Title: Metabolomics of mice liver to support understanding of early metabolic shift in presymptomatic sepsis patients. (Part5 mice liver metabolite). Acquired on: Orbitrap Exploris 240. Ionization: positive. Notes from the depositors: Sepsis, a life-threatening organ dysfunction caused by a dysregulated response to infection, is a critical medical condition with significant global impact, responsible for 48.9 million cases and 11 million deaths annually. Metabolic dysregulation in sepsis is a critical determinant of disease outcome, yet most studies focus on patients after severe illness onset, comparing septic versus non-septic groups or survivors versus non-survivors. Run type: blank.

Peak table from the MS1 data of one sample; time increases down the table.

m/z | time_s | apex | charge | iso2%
93.070 | 617 | 7.1e4 | - | -
141.001 | 617 | 6.1e4 | - | -
281.210 | 618 | 1.1e5 | - | -
352.246 | 618 | 1.0e5 | - | -
135.080 | 618 | 8.9e4 | - | -
154.123 | 618 | 8.4e4 | - | -
111.080 | 618 | 7.3e4 | - | -
67.054 | 618 | 7.3e4 | - | -
527.403 | 619 | 2.2e5 | - | -
115.039 | 619 | 1.4e5 | - | -
325.235 | 619 | 1.2e5 | - | -
399.272 | 619 | 8.7e4 | - | -
491.309 | 619 | 8.7e4 | - | -
278.247 | 619 | 8.6e4 | - | -
265.253 | 619 | 8.3e4 | - | -
98.079 | 619 | 8.0e4 | - | -
267.231 | 619 | 7.8e4 | - | -
337.272 | 619 | 7.8e4 | - | -
125.032 | 619 | 7.4e4 | - | -
343.296 | 619 | 6.6e4 | - | -
187.096 | 619 | 6.2e4 | - | -
287.149 | 619 | 8.7e4 | - | -
345.256 | 619 | 8.1e4 | - | -
716.437 | 619 | 7.3e4 | - | -
230.183 | 619 | 6.9e4 | - | -
448.350 | 619 | 6.8e4 | - | -
489.315 | 619 | 6.2e4 | - | -
300.290 | 620 | 7.1e4 | - | -
609.881 | 620 | 6.8e4 | - | -
546.400 | 620 | 6.2e4 | - | -
225.185 | 621 | 7.7e4 | - | -
495.224 | 621 | 7.1e4 | - | -
184.133 | 621 | 6.4e4 | - | -
481.817 | 621 | 6.8e4 | - | -
309.241 | 621 | 6.8e4 | - | -
632.277 | 621 | 6.6e4 | - | -
469.329 | 621 | 6.3e4 | - | -
760.583 | 621 | 6.1e4 | - | -
67.054 | 622 | 6.2e4 | - | -
123.055 | 622 | 5.9e4 | - | -
244.227 | 623 | 7.2e4 | - | -
337.932 | 623 | 5.8e4 | - | -
331.889 | 623 | 5.7e4 | - | -
175.036 | 623 | 5.4e4 | - | -
139.075 | 623 | 8.1e4 | - | -
163.075 | 623 | 7.8e4 | - | -
297.279 | 623 | 7.5e4 | - | -
113.096 | 623 | 7.2e4 | - | -
287.269 | 623 | 6.2e4 | - | -
328.012 | 623 | 5.4e4 | - | -
193.122 | 624 | 8.5e4 | - | -
463.342 | 624 | 8.4e4 | - | -
479.371 | 624 | 7.2e4 | - | -
200.165 | 624 | 6.4e4 | - | -
233.175 | 624 | 6.3e4 | - | -
129.091 | 624 | 6.1e4 | - | -
96.044 | 624 | 6.0e4 | - | -
70.065 | 625 | 9.0e4 | - | -
564.359 | 625 | 8.3e4 | - | -
153.127 | 625 | 6.5e4 | - | -
143.107 | 625 | 6.3e4 | - | -
804.490 | 625 | 6.1e4 | - | -
283.263 | 626 | 3.9e5 | 1 | -
285.298 | 626 | 8.0e4 | - | -
315.134 | 626 | 8.0e4 | - | -
321.240 | 626 | 7.9e4 | - | -
99.080 | 626 | 7.7e4 | - | -
131.070 | 626 | 6.7e4 | - | -
103.075 | 626 | 6.4e4 | - | -
154.123 | 626 | 6.3e4 | - | -
246.178 | 627 | 7.0e4 | - | -
471.236 | 627 | 4.5e5 | 1 | -
444.299 | 627 | 2.9e5 | - | -
449.254 | 627 | 2.9e5 | - | -
487.210 | 627 | 2.0e5 | - | -
347.316 | 627 | 1.9e5 | - | -
441.330 | 627 | 1.0e5 | - | -
601.375 | 627 | 7.9e4 | - | -
614.484 | 627 | 6.3e4 | - | -
371.101 | 628 | 3.1e5 | 1 | -
183.174 | 628 | 8.2e4 | - | -
125.032 | 628 | 7.6e4 | - | -
471.796 | 628 | 7.0e4 | - | -
239.200 | 628 | 5.9e4 | - | -
503.799 | 628 | 7.6e4 | - | -
337.272 | 628 | 6.9e4 | - | -
776.573 | 629 | 1.1e5 | - | -
193.143 | 629 | 8.6e4 | - | -
103.050 | 629 | 5.8e4 | - | -
106.086 | 629 | 5.5e4 | - | -
649.303 | 630 | 9.3e4 | - | -
174.962 | 630 | 7.2e4 | - | -
172.170 | 630 | 6.7e4 | - | -
495.224 | 630 | 6.6e4 | - | -
135.102 | 630 | 5.7e4 | - | -
228.232 | 630 | 4.0e5 | 1 | -
732.547 | 630 | 2.0e5 | 1 | -
86.060 | 630 | 9.1e4 | - | -
206.988 | 630 | 6.6e4 | - | -
73.969 | 630 | 5.9e4 | - | -
505.390 | 631 | 1.6e5 | 2 | -
369.384 | 631 | 6.6e4 | - | -
89.964 | 631 | 6.3e4 | - | -
469.329 | 631 | 6.1e4 | - | -
688.521 | 632 | 3.0e5 | - | -
314.268 | 632 | 1.7e5 | - | -
315.253 | 632 | 6.4e4 | - | -
181.987 | 632 | 5.9e4 | - | -
114.055 | 632 | 5.5e4 | - | -
113.096 | 632 | 7.0e4 | - | -
593.442 | 632 | 6.6e4 | - | -
291.195 | 632 | 6.5e4 | - | -
512.795 | 633 | 8.2e4 | - | -
229.143 | 633 | 6.3e4 | - | -
197.154 | 634 | 8.3e4 | - | -
391.342 | 634 | 1.1e5 | - | -
467.875 | 634 | 9.0e4 | - | -
557.348 | 634 | 8.5e4 | - | -
507.793 | 634 | 7.7e4 | - | -
515.262 | 635 | 3.1e5 | 1 | -
279.232 | 635 | 1.5e5 | - | -
531.236 | 635 | 1.2e5 | - | -
532.710 | 635 | 8.6e4 | - | -
491.309 | 635 | 8.0e4 | - | -
127.075 | 635 | 7.3e4 | - | -
440.267 | 635 | 6.0e4 | - | -
379.238 | 636 | 4.6e5 | 1 | -
250.086 | 636 | 3.2e5 | - | -
493.281 | 636 | 2.7e5 | - | -
362.211 | 636 | 1.8e5 | - | -
384.194 | 636 | 1.5e5 | - | -
564.359 | 636 | 8.9e4 | - | -
193.970 | 636 | 8.7e4 | - | -
261.221 | 636 | 8.0e4 | - | -
249.206 | 636 | 7.6e4 | - | -
230.183 | 636 | 6.9e4 | - | -
215.126 | 636 | 6.7e4 | - | -
256.300 | 636 | 6.0e4 | - | -
557.445 | 636 | 1.9e5 | - | -
572.453 | 636 | 1.2e5 | - | -
111.080 | 636 | 9.1e4 | - | -
394.316 | 636 | 8.8e4 | - | -
463.342 | 636 | 6.6e4 | - | -
672.411 | 636 | 6.1e4 | - | -
223.206 | 637 | 7.9e4 | - | -
88.022 | 637 | 7.4e4 | - | -
106.086 | 637 | 6.9e4 | - | -
150.112 | 637 | 6.2e4 | - | -
399.347 | 637 | 6.1e4 | - | -
394.352 | 637 | 5.9e4 | - | -
233.175 | 637 | 5.7e4 | - | -
135.080 | 638 | 1.1e5 | - | -
457.400 | 638 | 1.0e5 | - | -
67.054 | 638 | 6.6e4 | - | -
188.128 | 638 | 2.7e5 | - | -
173.117 | 638 | 2.5e5 | - | -
187.133 | 638 | 1.3e5 | - | -
520.333 | 638 | 1.2e5 | - | -
137.096 | 638 | 9.6e4 | - | -
361.306 | 638 | 9.0e4 | - | -
213.160 | 638 | 8.9e4 | - | -
97.101 | 638 | 8.5e4 | - | -
93.070 | 638 | 7.7e4 | - | -
114.066 | 638 | 7.6e4 | - | -
189.112 | 639 | 1.3e5 | - | -
352.246 | 639 | 1.1e5 | - | -
341.209 | 639 | 9.6e4 | - | -
142.123 | 639 | 8.9e4 | - | -
326.147 | 639 | 8.1e4 | - | -
771.978 | 640 | 1.0e5 | - | -
331.889 | 640 | 8.3e4 | - | -
434.852 | 640 | 7.0e4 | - | -
749.463 | 640 | 1.5e5 | 2 | -
363.311 | 640 | 8.1e4 | - | -
288.290 | 640 | 7.2e4 | - | -
337.272 | 640 | 7.0e4 | - | -
70.073 | 640 | 6.7e4 | - | -
653.407 | 640 | 6.4e4 | - | -
287.269 | 640 | 6.3e4 | - | -
820.599 | 640 | 6.2e4 | - | -
187.096 | 640 | 5.5e4 | - | -
136.990 | 641 | 9.2e4 | - | -
135.102 | 641 | 8.6e4 | - | -
760.464 | 641 | 7.9e4 | - | -
246.178 | 641 | 7.5e4 | - | -
518.812 | 641 | 6.2e4 | - | -
242.248 | 641 | 5.5e4 | - | -
135.117 | 642 | 8.5e4 | - | -
268.227 | 642 | 6.2e4 | - | -
727.450 | 642 | 2.0e5 | 2 | -
457.350 | 642 | 1.1e5 | - | -
513.322 | 642 | 8.3e4 | - | -
733.550 | 642 | 7.8e4 | - | -
225.185 | 642 | 7.4e4 | - | -
359.243 | 642 | 7.1e4 | - | -
207.159 | 642 | 7.0e4 | - | -
261.221 | 643 | 2.1e5 | - | -
401.337 | 643 | 1.9e5 | - | -
559.289 | 643 | 1.2e5 | - | -
701.409 | 643 | 1.1e5 | - | -
300.290 | 643 | 8.5e4 | - | -
624.236 | 643 | 8.1e4 | - | -
705.437 | 644 | 3.3e5 | 2 | -
368.425 | 644 | 3.2e5 | - | -
689.525 | 644 | 1.7e5 | - | -
422.311 | 644 | 6.7e4 | - | -
177.956 | 644 | 6.3e4 | - | -
514.376 | 644 | 6.1e4 | - | -
511.327 | 644 | 5.8e4 | - | -
503.799 | 644 | 6.2e4 | - | -
644.494 | 645 | 4.1e5 | 1 | -
683.424 | 645 | 3.4e5 | 2 | -
269.211 | 645 | 8.9e4 | - | -
131.070 | 645 | 8.0e4 | - | -
233.175 | 646 | 5.8e4 | - | -
694.496 | 646 | 1.3e5 | - | -
661.411 | 647 | 4.4e5 | 2 | -
483.377 | 647 | 9.8e4 | - | -
199.133 | 647 | 7.5e4 | - | -
315.134 | 647 | 7.0e4 | - | -
163.075 | 647 | 6.7e4 | - | -
565.855 | 647 | 6.3e4 | - | -
684.203 | 647 | 6.3e4 | - | -
469.295 | 648 | 7.1e4 | - | -
127.075 | 648 | 6.7e4 | - | -
129.055 | 648 | 8.9e4 | - | -
114.066 | 648 | 6.2e4 | - | -
287.149 | 649 | 1.0e5 | - | -
624.443 | 649 | 8.4e4 | - | -
319.284 | 649 | 8.4e4 | - | -
141.001 | 649 | 7.8e4 | - | -
521.773 | 649 | 6.6e4 | - | -
440.268 | 649 | 6.2e4 | - | -
187.096 | 649 | 5.8e4 | - | -
576.378 | 650 | 3.1e5 | - | -
246.178 | 650 | 7.6e4 | - | -
326.147 | 650 | 6.3e4 | - | -
469.329 | 650 | 6.0e4 | - | -
157.084 | 650 | 5.4e4 | - | -
716.515 | 650 | 1.2e5 | - | -
564.358 | 650 | 6.9e4 | - | -
507.369 | 651 | 1.3e5 | - | -
70.065 | 651 | 9.0e4 | - | -
557.348 | 651 | 7.7e4 | - | -
446.802 | 651 | 6.7e4 | - | -
336.326 | 652 | 3.3e5 | 1 | -
358.308 | 652 | 9.6e4 | - | -
517.778 | 652 | 8.3e4 | - | -
495.224 | 652 | 6.5e4 | - | -
424.363 | 652 | 3.9e5 | - | -
281.247 | 652 | 1.5e5 | - | -
380.337 | 652 | 1.5e5 | - | -
485.356 | 652 | 1.3e5 | - | -
679.341 | 652 | 9.4e4 | - | -
131.070 | 652 | 7.2e4 | - | -
463.342 | 653 | 1.8e5 | - | -
257.247 | 653 | 9.2e4 | - | -
185.154 | 653 | 7.4e4 | - | -
363.311 | 653 | 7.2e4 | - | -
804.489 | 653 | 6.8e4 | - | -
716.436 | 653 | 6.4e4 | - | -
369.428 | 653 | 9.5e4 | - | -
296.899 | 653 | 7.3e4 | - | -
402.358 | 653 | 6.9e4 | - | -
481.891 | 653 | 6.5e4 | - | -
136.990 | 653 | 6.4e4 | - | -
87.084 | 654 | 2.1e5 | - | -
535.335 | 654 | 9.5e4 | - | -
244.227 | 654 | 7.2e4 | - | -
441.329 | 655 | 2.1e5 | 2 | -
702.536 | 655 | 9.1e4 | - | -
246.863 | 655 | 7.0e4 | - | -
70.073 | 655 | 6.6e4 | - | -
230.183 | 655 | 6.1e4 | - | -
699.267 | 655 | 2.7e5 | - | -
558.403 | 655 | 1.1e5 | - | -
291.232 | 655 | 1.1e5 | - | -
461.363 | 655 | 8.8e4 | - | -
548.452 | 655 | 7.0e4 | - | -
536.390 | 655 | 6.4e4 | - | -
426.367 | 655 | 6.1e4 | - | -
540.447 | 656 | 3.8e5 | 1 | -
620.404 | 656 | 2.1e5 | 1 | -
115.039 | 656 | 1.4e5 | - | -
658.510 | 656 | 9.5e4 | - | -
479.371 | 656 | 9.2e4 | - | -
512.795 | 656 | 8.1e4 | - | -
144.983 | 656 | 6.9e4 | - | -
184.133 | 656 | 6.9e4 | - | -
820.600 | 657 | 1.3e5 | - | -
481.817 | 657 | 9.6e4 | - | -
507.793 | 657 | 8.7e4 | - | -
587.868 | 657 | 8.5e4 | - | -
190.988 | 657 | 6.8e4 | - | -
174.962 | 657 | 6.7e4 | - | -
143.107 | 657 | 6.0e4 | - | -
337.932 | 657 | 5.8e4 | - | -
399.358 | 657 | 4.7e5 | 1 | -
397.304 | 657 | 9.5e4 | - | -
491.309 | 657 | 9.5e4 | - | -
113.096 | 657 | 8.9e4 | - | -
109.065 | 657 | 7.6e4 | - | -
177.956 | 657 | 7.0e4 | - | -
152.969 | 657 | 6.6e4 | - | -
253.142 | 658 | 7.5e4 | - | -
88.022 | 658 | 6.9e4 | - | -
653.407 | 658 | 6.5e4 | - | -
187.133 | 658 | 6.3e4 | - | -
309.241 | 658 | 5.8e4 | - | -
776.573 | 659 | 2.1e5 | - | -
514.377 | 659 | 1.1e5 | - | -
528.768 | 659 | 8.4e4 | - | -
127.075 | 659 | 6.3e4 | - | -
153.127 | 659 | 6.0e4 | - | -
469.295 | 659 | 1.3e5 | - | -
468.289 | 659 | 1.2e5 | - | -
760.464 | 659 | 7.4e4 | - | -
281.210 | 659 | 6.7e4 | - | -
585.441 | 659 | 6.3e4 | - | -
732.547 | 660 | 2.9e5 | 1 | -
197.154 | 660 | 1.0e5 | - | -
619.527 | 660 | 7.1e4 | - | -
503.799 | 660 | 7.0e4 | - | -
168.102 | 660 | 6.9e4 | - | -
269.211 | 660 | 6.7e4 | - | -
492.364 | 661 | 1.1e5 | - | -
564.359 | 661 | 8.9e4 | - | -
85.101 | 661 | 8.6e4 | - | -
99.080 | 661 | 7.9e4 | - | -
225.185 | 661 | 6.0e4 | - | -
291.195 | 661 | 6.0e4 | - | -
255.232 | 661 | 4.0e5 | - | -
540.411 | 661 | 2.2e5 | - | -
584.473 | 661 | 2.0e5 | - | -
664.428 | 661 | 1.3e5 | - | -
365.303 | 661 | 9.5e4 | - | -
281.912 | 661 | 9.0e4 | - | -
331.889 | 661 | 7.0e4 | - | -
219.211 | 661 | 6.8e4 | - | -
688.521 | 662 | 4.5e5 | 1 | -
237.221 | 662 | 1.9e5 | - | -
242.248 | 662 | 1.3e5 | - | -
470.351 | 662 | 1.0e5 | - | -
300.290 | 662 | 8.9e4 | - | -
231.232 | 662 | 8.8e4 | - | -
277.214 | 662 | 7.6e4 | - | -
315.134 | 662 | 6.3e4 | - | -
197.117 | 662 | 6.1e4 | - | -
496.384 | 663 | 2.0e5 | - | -
267.268 | 663 | 6.9e4 | - | -
154.123 | 663 | 6.1e4 | - | -
952.579 | 663 | 2.0e5 | 1 | -
98.079 | 663 | 7.6e4 | - | -
114.066 | 663 | 7.2e4 | - | -
136.990 | 663 | 7.1e4 | - | -
485.306 | 664 | 3.6e5 | 1 | -
628.500 | 664 | 7.8e4 | - | -
97.101 | 664 | 7.7e4 | - | -
543.842 | 664 | 7.4e4 | - | -
103.050 | 664 | 6.6e4 | - | -
691.350 | 665 | 1.5e5 | - | -
422.327 | 665 | 1.3e5 | - | -
286.274 | 665 | 1.0e5 | - | -
113.096 | 665 | 8.1e4 | - | -
230.183 | 665 | 5.8e4 | - | -
481.890 | 665 | 5.7e4 | - | -
908.552 | 665 | 3.2e5 | 1 | -
624.236 | 665 | 9.0e4 | - | -
532.710 | 665 | 7.6e4 | - | -
426.324 | 665 | 6.8e4 | - | -
708.456 | 666 | 1.4e5 | - | -
269.211 | 666 | 7.4e4 | - | -
143.070 | 666 | 7.2e4 | - | -
359.243 | 666 | 7.1e4 | - | -
177.956 | 666 | 6.1e4 | - | -
672.490 | 667 | 1.6e5 | - | -
429.240 | 667 | 1.6e5 | - | -
452.358 | 667 | 1.3e5 | - | -
150.027 | 667 | 1.2e5 | - | -
463.795 | 667 | 1.1e5 | - | -
463.293 | 667 | 1.1e5 | - | -
167.034 | 667 | 8.6e4 | - | -
472.781 | 667 | 8.5e4 | - | -
600.697 | 667 | 8.5e4 | - | -
439.380 | 667 | 7.5e4 | - | -
337.271 | 667 | 7.2e4 | - | -
237.185 | 667 | 6.3e4 | - | -
71.086 | 667 | 2.6e5 | - | -
521.828 | 667 | 1.0e5 | - | -
183.138 | 667 | 8.3e4 | - | -
84.044 | 667 | 8.1e4 | - | -
352.160 | 667 | 5.8e4 | - | -
864.526 | 668 | 3.8e5 | 1 | 19
358.368 | 668 | 1.7e5 | - | -
181.987 | 668 | 7.6e4 | - | -
207.174 | 668 | 7.6e4 | - | -
628.463 | 669 | 2.2e5 | - | -
312.362 | 669 | 1.6e5 | - | -
127.112 | 669 | 7.2e4 | - | -
246.862 | 669 | 6.6e4 | - | -
